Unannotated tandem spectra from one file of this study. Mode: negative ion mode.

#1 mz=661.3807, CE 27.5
661.381[9999], 211.133[4021], 195.138[2619], 425.291[2190], 213.149[1230], 183.138[1060], 59.013[990], 407.280[660], 71.012[580], 101.023[530], 377.269[470], 89.023[400], 359.259[350], 426.295[350], 315.270[340], 212.137[290], 253.094[260], 113.023[220], 85.028[210], 96.959[210], 395.280[170], 389.270[160], 69.033[150], 73.028[150], 196.142[140], 229.143[140], 545.274[140], 119.034[130], 193.122[130], 61.987[120], 161.045[100], 83.012[90], 83.049[90], 87.007[90], 135.044[90], 173.044[90]

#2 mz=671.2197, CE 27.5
155.107[9999], 509.187[6689], 199.097[6249], 135.044[3029], 179.034[2820], 347.135[1810], 329.124[1160], 510.189[940], 137.096[730], 71.013[680], 59.013[670], 122.024[670], 85.028[530], 554.189[510], 75.007[450], 299.020[430], 55.017[410], 156.111[410], 101.023[400], 129.018[380], 161.024[370], 73.028[350], 671.222[340], 309.063[330], 200.101[320], 89.023[310], 173.045[310], 361.150[290], 134.036[270], 113.023[260], 147.029[260], 191.056[260], 125.024[240], 109.029[220], 57.033[200]

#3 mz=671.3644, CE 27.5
671.365[9999], 136.052[2949], 509.311[2610], 165.091[2539], 463.307[950], 343.212[570], 510.314[480], 149.060[470], 59.013[370], 150.068[370], 307.191[330], 164.083[250], 491.302[220], 508.304[220], 71.013[180], 464.311[150], 61.987[140], 135.044[140], 166.094[140], 87.008[130], 137.059[130], 162.068[120], 113.023[100], 121.065[100], 123.080[100], 137.096[100], 147.081[100], 163.075[100], 292.167[100], 639.211[100], 73.028[90], 85.028[90], 99.044[90], 122.036[90], 125.023[90], 148.052[90]

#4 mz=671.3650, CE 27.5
671.364[9999], 136.052[2759], 165.091[2400], 509.310[2390], 463.306[880], 343.213[580], 149.060[460], 510.314[440], 59.013[390], 150.068[370], 307.191[340], 164.084[230], 508.306[210], 491.301[200], 71.012[190], 137.057[150], 135.044[140], 464.310[140], 137.096[130], 162.068[130], 166.094[130], 292.168[120], 147.080[110], 163.076[110], 57.033[100], 73.028[100], 101.023[100], 121.065[100], 125.023[100], 445.297[100], 61.987[90], 87.008[90], 111.044[90], 113.023[90], 122.036[90], 207.102[90]

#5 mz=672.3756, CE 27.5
400.140[9999], 358.129[4279], 124.039[2900], 220.097[2049], 151.039[1460], 401.143[1140], 372.146[1110], 87.008[750], 178.086[710], 96.044[630], 330.134[600], 94.029[580], 107.049[580], 442.150[540], 176.071[520], 295.228[470], 82.029[450], 359.132[450], 672.375[440], 108.044[390], 107.037[370], 177.078[370], 190.086[290], 207.066[280], 121.029[240], 122.024[230], 123.044[230], 159.081[230], 163.075[230], 61.987[220], 120.044[220], 192.103[220], 296.129[210], 148.039[200]

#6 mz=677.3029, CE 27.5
429.249[9999], 59.013[8407], 217.144[5771], 169.086[1730], 73.028[1479], 87.044[1450], 71.013[1400], 430.252[1280], 57.033[1190], 369.228[1190], 325.237[1000], 241.143[950], 85.028[920], 267.161[870], 101.023[830], 153.092[820], 387.239[720], 223.169[660], 125.096[650], 173.118[620], 137.096[490], 99.081[480], 159.102[470], 123.080[460], 259.155[460], 393.229[460], 111.081[430], 69.033[420], 113.023[380], 165.092[360], 218.148[350], 155.107[340], 185.118[330], 129.091[320], 96.959[310], 125.023[310]

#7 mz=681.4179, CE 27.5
61.987[9999]

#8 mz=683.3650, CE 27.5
171.102[9999], 623.343[8608], 293.212[4489], 59.013[4360], 387.254[3191], 405.264[2250], 624.348[1330], 71.013[1210], 235.082[1070], 253.093[960], 101.023[940], 369.243[860], 359.259[650], 113.023[630], 89.023[620], 87.008[470], 275.201[460], 325.253[450], 85.028[420], 172.105[400], 195.139[380], 343.263[380], 388.256[380], 161.045[340], 294.215[330], 223.134[310], 145.050[280], 406.268[260], 341.248[250], 73.028[220], 479.300[220], 83.049[200]

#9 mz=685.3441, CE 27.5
59.013[9999], 71.013[4440], 101.023[3979], 73.028[3559], 113.023[2849], 89.023[1720], 83.013[1150], 161.045[1040], 85.028[980], 119.034[790], 143.034[570], 131.034[440], 179.055[420], 69.033[390], 149.045[390], 95.013[350], 125.023[290], 72.992[240], 203.055[200]

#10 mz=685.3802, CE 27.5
685.386[9999], 59.013[3230], 150.068[2949], 155.107[2199], 523.325[2110], 567.281[2090], 71.013[1830], 179.107[1710], 69.033[1520], 481.356[1420], 101.023[1140], 185.009[940], 73.028[900], 113.023[870], 85.028[760], 199.097[750], 136.052[710], 164.084[660], 89.023[610], 163.076[610], 137.096[600], 553.191[520], 165.091[460], 477.325[460], 99.007[430], 61.987[370], 97.029[370], 343.214[360], 568.285[360], 83.013[350], 125.023[310], 625.384[300], 149.060[290], 161.045[290], 151.075[270], 173.045[270]

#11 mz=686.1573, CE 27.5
623.162[9999], 315.051[7192], 61.987[3640], 314.043[3278], 300.027[2629], 271.025[2590], 299.020[2440], 624.165[1629], 243.030[1590], 255.030[970], 316.053[470], 285.041[440], 272.030[370], 151.003[320], 199.039[270], 301.033[270], 257.044[250], 227.034[240], 270.017[230]

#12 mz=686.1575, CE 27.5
623.161[9999], 315.051[6591], 61.987[4331], 271.025[3779], 299.020[3278], 314.043[2839], 300.027[2829], 243.030[2199], 255.030[1450], 624.164[1360], 285.041[630], 199.039[470], 227.035[470], 316.055[450], 272.030[430], 151.003[420], 270.016[370], 257.045[330], 244.035[300], 59.012[280], 301.030[280], 242.021[230]

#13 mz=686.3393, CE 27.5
61.987[9999]

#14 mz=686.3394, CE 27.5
61.987[9999]

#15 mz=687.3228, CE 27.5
59.012[9999], 71.013[4838], 101.023[3859], 73.028[3479], 89.023[2920], 113.023[2671], 119.034[1319], 161.045[1160], 83.013[1090], 85.028[1070], 150.068[760], 179.055[730], 143.034[690], 179.107[580], 525.346[530], 131.034[490], 149.045[420], 601.327[400], 95.012[390], 583.312[340], 72.992[330], 87.008[280], 164.083[240], 125.023[210]

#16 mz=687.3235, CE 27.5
59.013[9999], 71.013[5829], 101.023[4069], 113.023[3779], 89.023[3640], 73.028[3149], 601.323[2280], 583.311[1760], 85.028[1750], 119.034[1629], 161.045[1319], 179.056[1140], 83.012[1120], 155.107[800], 143.034[750], 151.076[690], 125.024[660], 643.335[650], 95.013[620], 87.008[590], 61.987[550], 72.992[550], 627.345[480], 136.052[470], 199.097[450], 584.315[450], 99.007[440], 131.034[430], 149.060[390], 293.094[380], 149.045[370], 167.071[370], 306.077[370], 602.328[370], 645.361[350], 75.007[340]

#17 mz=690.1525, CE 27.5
106.065[9999], 150.055[5707], 398.109[4350], 194.045[1750], 164.071[1730], 192.066[990], 236.056[550], 399.111[530], 107.068[360], 108.081[340], 59.012[320], 118.065[270], 338.088[260], 151.059[250], 146.060[210], 71.013[200]

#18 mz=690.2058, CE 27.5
627.210[9999], 551.194[2859], 628.213[2639], 495.167[1250], 61.987[1180], 552.199[720], 630.212[610], 481.151[590], 540.164[320], 595.184[320], 536.170[290], 554.194[290], 586.171[270], 496.173[260], 452.147[250], 572.157[210]

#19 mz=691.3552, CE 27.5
293.212[9999], 415.146[2469], 397.135[2309], 59.013[1730], 71.013[1579], 89.023[1150], 101.023[1040], 294.216[1030], 195.138[680], 223.133[680], 275.201[500], 113.023[480], 125.023[370], 61.987[360], 119.034[360], 73.028[350], 179.056[350], 85.029[340], 211.134[320], 87.007[310], 161.045[240], 209.118[220], 416.150[220], 235.082[210], 143.034[200]

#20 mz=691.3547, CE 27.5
293.212[9999], 415.146[2220], 397.135[2120], 59.013[1610], 71.013[1529], 89.023[1050], 294.215[1010], 101.023[990], 195.138[690], 223.133[560], 113.023[440], 125.023[420], 275.202[420], 235.082[390], 119.034[370], 87.007[340], 179.055[310], 85.028[270], 73.028[240], 161.045[240], 211.133[230], 416.149[230], 97.028[200], 398.137[200]

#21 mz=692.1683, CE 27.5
108.081[9999], 152.071[7968], 400.125[7968], 196.061[7402], 166.087[2939], 238.072[1899], 335.125[1800], 340.103[1130], 401.128[1100], 194.081[1090], 336.127[1090], 59.013[670], 327.159[540], 120.081[440], 273.125[440], 132.081[430], 122.060[400], 229.097[400], 317.114[380], 71.013[370], 136.076[370], 153.074[360], 280.081[350], 125.023[330], 148.076[320], 176.071[320], 109.084[310], 150.055[310], 197.065[310], 191.055[240], 134.060[230], 318.116[220], 274.129[210], 101.023[200], 164.071[200], 224.092[200]

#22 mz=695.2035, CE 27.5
155.107[9999], 199.097[9677], 300.027[4419], 651.156[4379], 271.025[3191], 255.030[1830], 403.162[1500], 59.013[1260], 137.096[1230], 652.157[1110], 301.033[920], 73.028[910], 243.029[870], 151.003[610], 71.013[590], 101.023[500], 165.990[470], 200.100[440], 156.110[420], 241.108[410], 272.031[400], 283.024[390], 139.003[350], 125.024[310], 285.042[290], 87.044[280], 227.035[260], 299.020[260], 166.998[240], 677.270[230], 178.998[220], 315.051[200]

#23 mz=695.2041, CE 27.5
191.056[9999], 353.087[4719], 173.045[4170], 135.044[3249], 179.034[3029], 93.033[1510], 85.028[880], 354.091[450], 111.044[410], 192.059[330], 137.023[280], 67.017[240], 71.012[220], 174.048[210], 161.023[200]

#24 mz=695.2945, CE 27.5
663.267[9999], 319.130[6000], 631.241[5507], 538.220[4480], 587.251[4419], 307.109[2661], 94.029[2359], 695.299[2240], 351.099[2149], 664.271[1899], 301.120[1880], 59.013[1660], 239.119[1450], 506.193[1450], 545.243[1260], 632.246[1190], 201.102[1160], 603.247[1150], 569.239[1110], 645.256[1080], 229.098[1030], 279.115[990], 122.060[980], 300.025[960], 292.085[930], 539.224[920], 588.254[870], 264.089[830], 138.055[810], 527.231[790], 291.114[750], 635.273[720], 571.221[710], 613.233[690], 213.103[660], 293.094[660]

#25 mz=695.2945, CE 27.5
663.267[9999], 319.130[6000], 631.241[5507], 538.220[4480], 587.251[4419], 307.109[2661], 94.029[2359], 695.299[2240], 351.099[2149], 664.271[1899], 301.120[1880], 59.013[1660], 239.119[1450], 506.193[1450], 545.243[1260], 632.246[1190], 201.102[1160], 603.247[1150], 569.239[1110], 645.256[1080], 229.098[1030], 279.115[990], 122.060[980], 300.025[960], 292.085[930], 539.224[920], 588.254[870], 264.089[830], 138.055[810], 527.231[790], 291.114[750], 635.273[720], 571.221[710], 613.233[690], 213.103[660], 293.094[660]

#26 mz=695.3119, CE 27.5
59.013[9999], 695.312[5580], 78.958[1170]

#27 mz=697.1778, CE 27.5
59.013[9999], 171.102[780], 289.181[450]

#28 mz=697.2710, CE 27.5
401.182[9999], 149.045[3159], 163.039[1980], 59.013[1440], 71.012[1360], 119.049[1230], 89.023[1080], 402.185[1080], 101.023[920], 295.082[810], 85.028[700], 155.107[570], 113.023[480], 83.012[440], 73.028[340], 177.128[320], 151.003[290], 199.097[290], 95.013[280], 287.057[270], 87.008[240], 221.118[240], 57.033[230], 449.164[230], 99.007[220], 191.055[220], 119.034[210], 131.034[210], 135.044[200]

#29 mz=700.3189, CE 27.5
61.987[9999], 171.102[260]

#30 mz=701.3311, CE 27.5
171.102[9999], 311.222[6469], 61.987[4140], 295.227[3650], 211.133[3230], 277.218[2780], 223.132[2710], 59.012[2400], 255.233[2130], 125.023[2049], 253.093[1700], 101.897[1540], 553.935[1450], 97.028[1420], 618.303[1420], 95.868[1230]

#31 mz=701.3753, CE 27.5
211.133[9999], 59.013[760], 447.224[670], 212.137[550], 183.138[510], 171.102[440], 253.092[400]

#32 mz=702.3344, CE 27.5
61.987[9999]

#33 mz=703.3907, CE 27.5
211.133[9999], 213.149[8261], 183.139[1560], 253.092[1410], 61.987[1190], 195.138[1010], 59.013[910], 447.224[720], 212.137[640], 407.281[590], 214.152[530], 71.012[350], 101.023[330], 161.045[330], 89.023[280], 191.054[230], 173.045[210], 235.082[200]

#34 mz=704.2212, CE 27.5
61.987[9999], 59.013[600], 558.191[260]

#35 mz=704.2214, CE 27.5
61.987[9999], 209.118[460], 59.012[400], 277.217[260], 558.191[240]

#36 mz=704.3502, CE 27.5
61.987[9999]

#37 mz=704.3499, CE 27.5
61.987[9999]

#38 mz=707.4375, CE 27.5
211.133[9999], 277.217[6201], 253.093[740], 212.137[640], 278.220[620], 183.138[610], 447.224[340], 59.013[270], 101.023[260], 71.013[240]

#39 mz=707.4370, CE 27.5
211.133[9999], 277.217[5180], 278.221[750], 212.137[670], 253.093[650], 183.138[630], 447.223[430], 209.117[310], 59.013[270], 101.023[270], 71.012[260], 152.995[260], 210.122[230]

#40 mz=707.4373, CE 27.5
277.217[9999], 211.133[7900], 278.220[1120], 253.093[770], 183.138[560], 212.137[500], 59.013[400], 235.082[390], 71.013[310], 101.023[310]

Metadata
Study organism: Dioscorea bulbifera
MS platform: Q Exactive
Study: Reference metabolome of Dioscorea bulbifera, several tissues, redundant spectra removed
